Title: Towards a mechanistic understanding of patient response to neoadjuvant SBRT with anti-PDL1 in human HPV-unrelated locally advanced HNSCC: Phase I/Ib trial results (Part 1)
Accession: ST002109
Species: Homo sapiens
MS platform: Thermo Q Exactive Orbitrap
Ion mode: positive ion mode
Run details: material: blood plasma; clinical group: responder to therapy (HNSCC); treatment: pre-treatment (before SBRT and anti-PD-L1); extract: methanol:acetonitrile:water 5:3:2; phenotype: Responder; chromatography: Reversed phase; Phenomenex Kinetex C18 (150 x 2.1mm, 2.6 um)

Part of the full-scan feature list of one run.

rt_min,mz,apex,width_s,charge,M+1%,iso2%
1.75,207.149,2.2e5,1,-,-,-
1.75,174.112,2.0e5,2,-,-,-
1.76,415.254,2.4e5,2,-,-,-
1.76,130.159,2.0e5,2,-,-,-
1.76,160.133,2.2e5,1,-,-,-
1.76,218.138,1.4e5,2,-,-,-
1.76,459.280,1.2e5,1,-,-,-
1.76,186.076,8.7e4,10,-,-,-
1.77,197.128,1.2e5,3,-,-,-
1.77,184.133,1.1e5,2,-,-,-
1.77,158.118,9.1e4,4,-,-,-
1.78,829.572,2.0e5,2,-,-,-
1.78,195.088,1.9e5,3,-,-,-
1.78,290.307,1.6e5,3,-,-,-
1.78,295.929,1.5e5,3,-,-,-
1.78,664.159,2.9e5,1,-,-,-
1.78,241.203,2.5e5,2,-,-,-
1.78,757.302,1.4e5,2,-,-,-
1.79,721.240,1.7e5,2,-,-,-
1.79,841.333,1.7e5,2,-,-,-
1.80,274.092,2.9e5,4,-,-,-
1.80,142.123,2.7e5,2,-,-,-
1.80,721.045,2.4e5,2,-,-,-
1.81,756.449,2.0e5,2,-,-,-
1.81,777.410,1.8e5,3,-,-,-
1.82,308.176,2.9e5,2,-,-,-
1.82,185.165,1.7e5,2,-,-,-
1.83,184.133,1.7e5,2,-,-,-
1.83,88.040,1.2e5,6,-,-,-
1.84,173.117,2.3e5,2,-,-,-
1.84,227.154,1.4e5,2,-,-,-
1.84,81.521,1.3e5,5,-,-,-
1.84,331.045,1.2e5,3,-,-,-
1.84,80.050,1.1e5,5,-,-,-
1.84,166.086,1.1e5,8,-,-,-
1.84,169.122,1.0e5,5,-,-,-
1.84,169.134,9.9e4,2,-,-,-
1.84,180.102,8.9e4,4,-,-,-
1.84,111.056,8.4e4,7,-,-,-
1.84,102.536,8.4e4,2,-,-,-
1.85,86.097,2.8e5,8,-,-,-
1.85,139.018,2.6e5,7,-,-,-
1.85,355.070,2.2e5,7,-,-,-
1.85,304.175,2.1e5,8,-,-,-
1.85,147.076,1.6e5,7,-,-,-
1.85,251.185,1.5e5,3,-,-,-
1.85,199.069,1.5e5,2,-,-,-
1.85,339.228,1.5e5,2,-,-,-
1.85,480.157,1.4e5,8,-,-,-
1.85,367.991,1.4e5,7,-,-,-
1.85,143.082,1.3e5,7,-,-,-
1.85,464.131,1.3e5,10,-,-,-
1.85,75.056,1.2e5,10,-,-,-
1.85,337.062,1.2e5,4,-,-,-
1.85,195.993,1.2e5,6,-,-,-
1.85,187.096,1.2e5,6,-,-,-
1.85,215.128,1.1e5,5,-,-,-
1.85,329.030,1.1e5,4,-,-,-
1.85,702.213,1.1e5,7,1,65,-
1.85,144.102,1.1e5,4,-,-,-
1.85,310.201,1.1e5,2,-,-,-
1.85,217.191,9.9e4,1,-,-,-
1.85,147.056,9.5e4,7,-,-,-
1.85,99.056,9.4e4,8,-,-,-
1.85,95.044,9.1e4,5,-,-,-
1.85,174.149,8.9e4,5,-,-,-
1.85,390.112,8.7e4,7,-,-,-
1.85,90.527,8.6e4,4,-,-,-
1.85,123.081,7.2e4,6,-,-,-
1.85,557.174,6.7e4,7,-,-,-
1.85,168.066,6.5e4,7,-,-,-
1.85,288.217,2.9e5,3,-,-,-
1.85,223.988,2.0e5,8,-,-,-
1.85,165.031,1.4e5,8,-,-,-
1.85,217.082,1.3e5,4,-,-,-
1.85,186.149,1.3e5,3,-,-,-
1.85,83.486,1.3e5,4,-,-,-
1.85,104.071,9.6e4,6,-,-,-
1.85,125.071,9.3e4,9,-,-,-
1.85,371.327,8.4e4,3,-,-,-
1.85,160.080,7.7e4,2,-,-,-
1.85,332.243,7.5e4,2,-,-,-
1.85,175.071,7.0e4,5,-,-,-
1.85,190.090,6.9e4,2,-,-,-
1.85,153.091,6.8e4,7,-,-,-
1.86,137.133,2.4e5,3,-,-,-
1.86,373.097,1.6e5,10,-,-,-
1.86,378.041,1.5e5,7,-,-,-
1.86,82.638,1.3e5,3,-,-,-
1.86,123.041,1.3e5,6,-,-,-
1.86,241.191,8.6e4,2,-,-,-
1.86,96.045,7.0e4,7,-,-,-
1.86,299.079,6.1e4,5,-,-,-
1.86,302.020,1.7e5,7,-,-,-
1.86,224.063,1.6e5,5,-,-,-
1.86,214.144,1.5e5,2,-,-,-
1.86,203.066,1.3e5,5,-,-,-
1.86,151.035,1.2e5,3,-,-,-
1.86,154.123,1.2e5,3,-,-,-
1.86,198.149,1.0e5,3,-,-,-
